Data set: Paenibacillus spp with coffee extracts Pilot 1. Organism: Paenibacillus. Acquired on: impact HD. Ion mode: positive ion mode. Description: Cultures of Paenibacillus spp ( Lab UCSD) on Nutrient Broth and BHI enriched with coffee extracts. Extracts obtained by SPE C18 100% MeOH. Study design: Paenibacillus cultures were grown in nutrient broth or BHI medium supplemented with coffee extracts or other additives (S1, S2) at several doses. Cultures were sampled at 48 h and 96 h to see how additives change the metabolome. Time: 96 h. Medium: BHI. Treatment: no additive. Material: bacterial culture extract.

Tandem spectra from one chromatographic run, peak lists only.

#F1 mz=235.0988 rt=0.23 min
235.099 <377>
218.072 <13>
217.087 <74>
207.101 <59>
190.072 <17>
189.088 <14>
166.033 <42>
162.075 <150>
154.044 <52>
153.037 <12>
149.041 <35>
138.035 <25>
137.039 <25>
125.037 <18>
123.021 <17>
121.043 <13>
121.005 <39>
111.038 <41>
110.035 <999>
98.022 <14>
95.022 <16>
93.006 <67>
83.019 <59>
82.011 <83>
81.003 <31>
70.021 <48>

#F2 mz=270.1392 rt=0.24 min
270.139 <80>
253.111 <13>
213.091 <11>
212.089 <70>
211.085 <999>
210.101 <80>
193.073 <13>
183.087 <160>
170.041 <15>
169.034 <10>
166.078 <13>
165.075 <218>
164.090 <22>
148.045 <10>
142.038 <15>
141.035 <224>
137.015 <11>
123.022 <20>
120.047 <47>
114.020 <11>
110.035 <18>
98.022 <54>
86.020 <40>

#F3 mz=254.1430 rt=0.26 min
254.142 <73>
197.102 <26>
196.092 <72>
195.089 <999>
194.104 <71>
169.106 <21>
168.094 <27>
167.090 <372>
166.106 <22>
154.044 <27>
153.037 <12>
140.037 <38>
126.041 <14>
125.038 <242>
122.063 <39>
110.035 <15>
98.022 <123>
70.021 <36>

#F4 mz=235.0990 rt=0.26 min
235.099 <390>
218.071 <13>
217.087 <70>
207.101 <64>
190.073 <14>
189.089 <12>
166.034 <43>
162.074 <153>
154.045 <56>
149.042 <30>
138.035 <25>
137.039 <23>
125.038 <12>
123.022 <13>
121.042 <13>
121.006 <41>
111.039 <33>
110.035 <999>
98.022 <13>
95.022 <15>
93.006 <57>
83.019 <60>
82.011 <90>
81.003 <34>
70.022 <38>

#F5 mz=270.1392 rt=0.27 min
270.139 <99>
253.111 <13>
236.083 <12>
213.091 <10>
212.089 <78>
211.086 <999>
210.101 <88>
193.073 <18>
192.087 <11>
184.090 <15>
183.087 <180>
182.103 <12>
170.041 <21>
166.078 <16>
165.075 <228>
164.090 <25>
142.038 <11>
141.035 <234>
137.014 <28>
123.022 <22>
120.047 <57>
114.020 <12>
110.035 <39>
98.022 <58>
86.020 <45>
70.021 <11>

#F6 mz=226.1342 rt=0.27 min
226.134 <37>
211.115 <13>
210.109 <47>
209.106 <783>
183.124 <15>
182.110 <11>
181.108 <181>
169.070 <239>
167.053 <14>
164.079 <12>
155.048 <30>
154.045 <590>
153.036 <97>
141.072 <257>
139.056 <12>
138.096 <23>
137.038 <13>
136.080 <48>
127.053 <17>
126.041 <45>
125.038 <999>
124.043 <13>
112.040 <58>
111.991 <11>
110.035 <25>
99.053 <13>
99.018 <75>
98.022 <173>
97.038 <17>
96.042 <12>
95.011 <12>
84.040 <129>
70.021 <146>

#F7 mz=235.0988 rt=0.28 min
235.099 <332>
218.073 <12>
217.087 <65>
207.101 <52>
190.072 <14>
166.034 <39>
162.074 <131>
154.045 <52>
153.036 <11>
149.041 <31>
138.035 <25>
137.040 <26>
125.037 <16>
123.021 <13>
121.042 <16>
121.006 <41>
111.038 <36>
110.035 <999>
98.022 <18>
95.022 <16>
93.005 <69>
83.019 <71>
82.011 <95>
81.003 <38>
70.022 <49>

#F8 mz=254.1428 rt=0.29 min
254.143 <62>
237.114 <11>
220.086 <10>
197.103 <28>
196.092 <82>
195.089 <999>
194.105 <69>
193.073 <12>
169.106 <20>
168.094 <28>
167.091 <395>
166.106 <24>
154.044 <28>
153.036 <10>
137.014 <17>
126.041 <14>
125.038 <266>
122.062 <36>
110.035 <24>
98.022 <146>
97.038 <13>
70.021 <42>

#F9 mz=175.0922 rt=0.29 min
175.093 <42>
158.065 <26>
132.012 <31>
131.071 <23>
130.065 <198>
130.033 <53>
116.950 <16>
116.036 <91>
98.939 <67>
98.022 <18>
84.040 <31>
72.037 <139>
71.024 <53>
71.006 <45>
70.021 <999>
68.006 <27>

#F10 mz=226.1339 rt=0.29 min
226.135 <36>
211.119 <21>
210.109 <49>
209.106 <652>
182.111 <12>
181.108 <152>
181.072 <21>
169.070 <179>
167.052 <10>
155.047 <26>
154.044 <541>
153.036 <85>
141.071 <239>
141.036 <20>
138.095 <21>
137.041 <17>
136.080 <46>
127.052 <19>
126.042 <46>
125.038 <999>
123.057 <12>
114.031 <17>
112.040 <58>
111.990 <14>
110.035 <23>
99.054 <14>
99.018 <55>
98.937 <13>
98.022 <143>
97.038 <19>
96.043 <19>
95.011 <13>
84.040 <154>
84.003 <10>
70.021 <131>

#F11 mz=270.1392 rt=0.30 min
270.139 <103>
253.111 <18>
236.083 <13>
212.088 <66>
211.085 <999>
210.101 <94>
193.074 <14>
184.092 <13>
183.087 <205>
182.104 <16>
175.092 <15>
170.041 <21>
166.077 <17>
165.074 <271>
164.090 <30>
156.047 <21>
153.036 <12>
148.046 <13>
142.039 <13>
141.035 <231>
138.017 <31>
137.014 <452>
136.030 <45>
123.020 <20>
120.046 <67>
119.001 <22>
116.036 <16>
112.050 <13>
111.038 <14>
110.035 <119>
110.000 <15>
98.022 <67>
86.056 <27>
86.020 <48>
83.020 <11>
70.021 <24>

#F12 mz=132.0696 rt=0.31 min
119.004 <42>
111.018 <36>
110.035 <163>
95.022 <49>
93.005 <76>
87.059 <108>
86.056 <999>
84.039 <557>
83.021 <33>
82.011 <64>
81.003 <96>
70.020 <62>
69.027 <88>
68.006 <30>

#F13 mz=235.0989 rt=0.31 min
235.099 <507>
218.074 <13>
217.087 <91>
207.101 <77>
190.072 <17>
189.088 <12>
166.034 <50>
163.078 <13>
162.075 <174>
155.050 <12>
154.045 <54>
153.036 <13>
149.041 <42>
148.019 <10>
138.035 <29>
137.040 <33>
125.038 <12>
123.021 <16>
121.041 <13>
121.006 <34>
111.038 <35>
110.035 <999>
98.023 <13>
95.022 <15>
93.006 <67>
83.019 <53>
82.011 <79>
81.003 <33>
70.021 <39>

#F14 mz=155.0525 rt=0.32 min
155.052 <999>
153.033 <141>
153.013 <92>
150.939 <42>
138.024 <32>
137.002 <48>
136.002 <348>
135.062 <34>
134.998 <115>
132.924 <50>
129.016 <40>
128.057 <46>
127.053 <427>
114.006 <59>
111.001 <186>
110.035 <144>
110.000 <170>
99.053 <192>
98.021 <97>
97.036 <41>
96.042 <28>
95.022 <85>
93.006 <90>
91.016 <70>
84.999 <171>
84.040 <92>
83.020 <97>
82.024 <720>
81.004 <30>
80.987 <54>
80.967 <33>
80.007 <55>
72.894 <96>
70.021 <903>
68.005 <66>
66.997 <39>

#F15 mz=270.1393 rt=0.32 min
270.139 <86>
213.091 <11>
212.088 <72>
211.085 <999>
210.101 <68>
193.073 <15>
184.091 <10>
183.087 <156>
170.042 <20>
166.078 <15>
165.075 <221>
164.091 <17>
142.038 <15>
141.035 <237>
138.017 <13>
137.014 <199>
136.030 <34>
123.021 <21>
120.047 <50>
110.035 <75>
98.022 <55>
86.056 <11>
86.020 <42>

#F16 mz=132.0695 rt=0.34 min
119.001 <85>
103.014 <23>
87.060 <105>
86.056 <999>
84.040 <169>
73.019 <31>
72.987 <23>
70.022 <21>
69.025 <53>

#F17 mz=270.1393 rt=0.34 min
270.139 <89>
212.089 <87>
211.120 <41>
211.085 <999>
210.102 <51>
193.073 <126>
183.123 <21>
183.087 <170>
178.107 <20>
170.042 <16>
166.079 <20>
166.058 <16>
165.074 <236>
165.040 <20>
164.091 <18>
148.054 <27>
142.040 <19>
141.035 <271>
138.017 <16>
137.014 <238>
136.031 <37>
123.021 <41>
121.030 <17>
120.046 <52>
119.002 <16>
114.020 <15>
111.039 <23>
110.035 <309>
98.937 <20>
98.022 <72>
95.021 <16>
93.006 <26>
86.056 <20>
86.019 <52>
83.020 <24>
70.021 <37>

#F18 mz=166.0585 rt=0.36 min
121.050 <73>
120.047 <999>
119.038 <27>
118.030 <25>
107.013 <18>
105.008 <24>
104.021 <67>
103.017 <968>
102.009 <25>
95.011 <29>
93.031 <84>
91.015 <107>
79.012 <50>
76.996 <62>

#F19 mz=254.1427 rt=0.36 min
254.143 <68>
237.115 <10>
220.087 <12>
197.101 <15>
196.092 <77>
195.089 <999>
194.105 <90>
169.106 <11>
168.094 <27>
167.091 <396>
166.106 <30>
154.045 <27>
126.041 <13>
125.038 <249>
122.063 <39>
120.047 <11>
98.022 <127>
97.038 <17>
70.021 <39>

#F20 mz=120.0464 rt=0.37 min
120.047 <191>
118.031 <86>
117.021 <21>
106.009 <19>
105.008 <129>
104.020 <145>
103.017 <999>
102.009 <100>
95.011 <159>
93.018 <33>
92.019 <86>
91.015 <555>
80.991 <55>
78.001 <54>
76.996 <383>
64.996 <40>

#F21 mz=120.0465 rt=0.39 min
120.047 <200>
118.030 <143>
117.023 <39>
106.011 <19>
105.009 <146>
104.020 <259>
103.017 <999>
102.010 <153>
95.011 <188>
93.032 <27>
93.018 <28>
92.019 <97>
91.015 <546>
80.991 <35>
80.009 <23>
77.999 <61>
76.996 <453>

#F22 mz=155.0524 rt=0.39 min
155.052 <974>
153.037 <46>
150.940 <21>
142.922 <13>
138.024 <17>
132.923 <10>
128.056 <25>
127.054 <527>
125.037 <17>
114.007 <15>
113.001 <10>
110.024 <48>
109.040 <18>
100.907 <11>
100.057 <10>
99.054 <155>
99.025 <14>
98.022 <136>
97.039 <16>
93.006 <14>
90.908 <22>
84.999 <163>
84.040 <26>
83.031 <64>
82.024 <598>
81.015 <11>
80.994 <11>
80.009 <41>
72.893 <37>
71.024 <29>
70.021 <999>
69.016 <12>
68.004 <28>

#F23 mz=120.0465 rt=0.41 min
120.045 <130>
118.031 <117>
117.021 <38>
105.007 <173>
104.020 <224>
103.017 <999>
102.008 <178>
95.010 <167>
93.018 <42>
92.018 <127>
91.014 <670>
80.990 <37>
78.000 <35>
76.997 <457>
70.021 <17>
64.993 <45>

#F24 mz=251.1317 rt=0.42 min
251.132 <61>
237.115 <11>
234.104 <18>
223.134 <26>
196.092 <57>
195.089 <999>
194.104 <54>
193.073 <13>
190.110 <13>
178.108 <115>
168.094 <20>
167.090 <326>
166.106 <14>
166.059 <11>
166.034 <25>
154.045 <31>
126.041 <11>
125.038 <235>
122.063 <38>
120.047 <81>
111.039 <16>
110.035 <429>
98.022 <123>
95.021 <19>
93.006 <33>
86.056 <19>
83.020 <27>
82.011 <27>
81.003 <14>
70.021 <40>

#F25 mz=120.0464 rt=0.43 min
120.046 <138>
118.031 <130>
117.024 <20>
105.009 <150>
104.020 <189>
103.017 <999>
102.008 <156>
96.013 <19>
95.011 <126>
93.029 <15>
92.018 <82>
91.015 <636>
80.992 <14>
80.005 <15>
76.996 <497>
64.995 <68>
62.978 <14>

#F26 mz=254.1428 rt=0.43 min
254.143 <57>
197.104 <41>
196.092 <77>
195.089 <999>
194.104 <50>
193.073 <11>
169.106 <40>
168.094 <28>
167.091 <342>
166.106 <15>
154.045 <29>
152.078 <14>
126.041 <12>
125.038 <247>
122.063 <34>
110.035 <14>
98.022 <130>
97.038 <10>
70.021 <41>

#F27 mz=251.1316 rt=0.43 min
251.132 <75>
234.103 <17>
223.134 <30>
206.106 <10>
196.092 <53>
195.089 <999>
194.105 <55>
193.073 <12>
190.108 <18>
179.111 <12>
178.108 <165>
168.093 <20>
167.090 <320>
166.106 <13>
166.057 <11>
166.034 <37>
154.045 <28>
138.035 <12>
126.041 <13>
125.038 <223>
122.063 <38>
121.006 <10>
120.047 <107>
111.039 <18>
110.035 <533>
98.022 <114>
95.022 <28>
93.006 <37>
86.056 <24>
83.019 <27>
82.011 <29>
81.003 <16>
70.021 <41>

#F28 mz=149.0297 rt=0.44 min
121.045 <30>
120.046 <115>
107.011 <41>
105.008 <102>
104.021 <124>
103.017 <999>
102.010 <54>
95.010 <94>
93.029 <70>
91.015 <285>
84.041 <51>
79.012 <203>
76.996 <353>

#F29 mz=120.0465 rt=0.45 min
120.048 <118>
118.030 <82>
117.023 <36>
105.009 <149>
104.020 <197>
103.017 <999>
102.010 <172>
95.010 <95>
93.020 <23>
92.018 <70>
91.014 <486>
80.992 <52>
80.007 <16>
78.002 <61>
76.996 <343>
76.969 <14>
64.991 <29>

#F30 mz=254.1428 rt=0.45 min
254.142 <62>
197.104 <57>
196.092 <79>
195.089 <999>
194.105 <49>
193.073 <13>
169.106 <53>
168.094 <21>
167.090 <350>
166.106 <12>
154.045 <28>
152.078 <18>
126.040 <11>
125.038 <238>
124.079 <12>
122.063 <36>
110.035 <16>
99.027 <10>
98.022 <143>
70.021 <38>

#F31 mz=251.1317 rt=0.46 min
251.132 <77>
234.105 <25>
233.120 <13>
223.134 <36>
196.092 <59>
195.089 <999>
194.105 <53>
190.109 <17>
179.111 <18>
178.108 <168>
168.095 <20>
167.090 <351>
166.106 <11>
166.059 <26>
166.033 <40>
154.044 <33>
138.035 <13>
125.037 <225>
123.022 <10>
122.062 <37>
122.038 <10>
121.050 <10>
120.047 <178>
111.038 <20>
110.035 <630>
103.017 <20>
98.022 <129>
95.022 <33>
93.006 <47>
86.056 <33>
84.040 <10>
83.019 <49>
82.012 <33>
81.003 <15>
70.021 <42>

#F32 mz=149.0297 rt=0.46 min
120.047 <109>
105.008 <109>
104.021 <88>
103.017 <999>
102.009 <55>
95.010 <130>
93.032 <64>
91.015 <163>
80.991 <39>
79.013 <201>
76.996 <342>

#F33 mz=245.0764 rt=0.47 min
183.082 <11>
182.075 <62>
181.071 <999>
166.059 <19>
153.073 <92>
153.035 <16>
141.071 <22>
126.041 <26>
125.037 <420>
121.050 <21>
120.047 <162>
113.071 <14>
110.035 <23>
103.017 <23>
98.022 <10>
86.057 <27>
84.040 <20>
84.004 <29>
70.021 <72>

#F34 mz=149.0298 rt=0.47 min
120.046 <83>
105.032 <46>
105.008 <91>
104.017 <61>
103.017 <999>
102.009 <75>
95.010 <246>
93.031 <52>
91.014 <196>
84.040 <105>
79.012 <210>
76.996 <360>

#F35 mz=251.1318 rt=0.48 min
251.131 <66>
237.115 <15>
234.102 <13>
223.134 <29>
205.121 <11>
196.092 <55>
195.089 <999>
194.104 <48>
190.109 <15>
179.111 <15>
178.108 <153>
168.093 <23>
167.090 <325>
166.058 <27>
166.034 <38>
154.045 <35>
129.070 <11>
126.042 <11>
125.038 <217>
122.063 <44>
121.050 <11>
120.046 <258>
111.038 <20>
110.035 <546>
107.014 <11>
103.017 <19>
98.022 <121>
97.039 <12>
95.022 <26>
93.006 <44>
86.056 <32>
84.040 <24>
83.019 <34>
82.011 <34>
81.002 <21>
70.021 <48>

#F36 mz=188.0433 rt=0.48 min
154.027 <34>
146.029 <58>
145.041 <35>
143.087 <56>
143.042 <41>
141.035 <98>
133.078 <36>
132.070 <116>
120.048 <295>
118.031 <63>
112.999 <45>
110.035 <75>
103.018 <132>
91.012 <42>
87.059 <109>
86.056 <999>
86.020 <49>
84.040 <115>
70.021 <140>

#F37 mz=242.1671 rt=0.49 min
242.167 <54>
226.140 <45>
225.139 <646>
197.141 <434>
182.074 <77>
181.072 <999>
180.112 <66>
170.078 <136>
169.069 <84>
166.057 <46>
153.119 <37>
153.073 <113>
152.114 <486>
142.075 <65>
141.071 <775>
141.035 <34>
134.965 <55>
129.070 <67>
125.037 <519>
120.047 <609>
116.951 <132>
114.006 <87>
113.072 <528>
112.999 <180>
112.041 <220>
110.060 <30>
110.034 <51>
103.018 <73>
98.938 <373>
96.043 <63>
86.056 <224>
85.000 <186>
84.040 <421>
84.004 <31>
70.021 <62>
67.009 <40>

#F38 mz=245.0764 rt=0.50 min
226.141 <13>
183.085 <13>
182.075 <61>
181.072 <999>
166.059 <13>
154.044 <23>
153.118 <10>
153.073 <114>
153.035 <18>
141.070 <29>
126.041 <26>
125.037 <434>
120.046 <111>
113.072 <32>
112.051 <11>
110.036 <39>
103.017 <22>
98.937 <10>
98.021 <16>
97.039 <12>
86.057 <22>
84.039 <41>
84.004 <28>
70.021 <77>

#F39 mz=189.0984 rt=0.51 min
186.112 <23>
172.063 <27>
170.033 <30>
146.030 <61>
145.045 <57>
144.049 <60>
143.042 <156>
142.038 <23>
141.034 <77>
132.070 <165>
130.031 <57>
122.046 <43>
121.047 <42>
120.046 <144>
118.030 <206>
117.024 <77>
116.028 <37>
115.019 <89>
113.034 <50>
112.999 <21>
112.051 <28>
110.033 <43>
104.017 <29>
103.018 <101>
102.011 <23>
98.937 <49>
95.018 <27>
93.029 <21>
91.015 <64>
87.059 <35>
86.056 <999>
84.999 <39>
84.039 <61>
84.006 <22>
70.022 <85>
69.026 <27>

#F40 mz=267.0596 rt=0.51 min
267.059 <25>
261.062 <17>
212.125 <30>
211.122 <218>
203.056 <31>
195.090 <18>
183.124 <165>
181.002 <16>
176.031 <16>
175.092 <26>
169.071 <20>
167.061 <19>
166.095 <54>
166.059 <164>
149.031 <19>
141.072 <19>
136.044 <24>
134.964 <33>
131.015 <29>
129.069 <20>
125.037 <20>
121.050 <100>
120.047 <999>
116.952 <38>
112.053 <18>
110.035 <85>
107.013 <25>
103.017 <117>
100.038 <148>
98.938 <134>
98.022 <123>
93.030 <20>
91.015 <24>
86.056 <26>
84.039 <27>
70.020 <29>
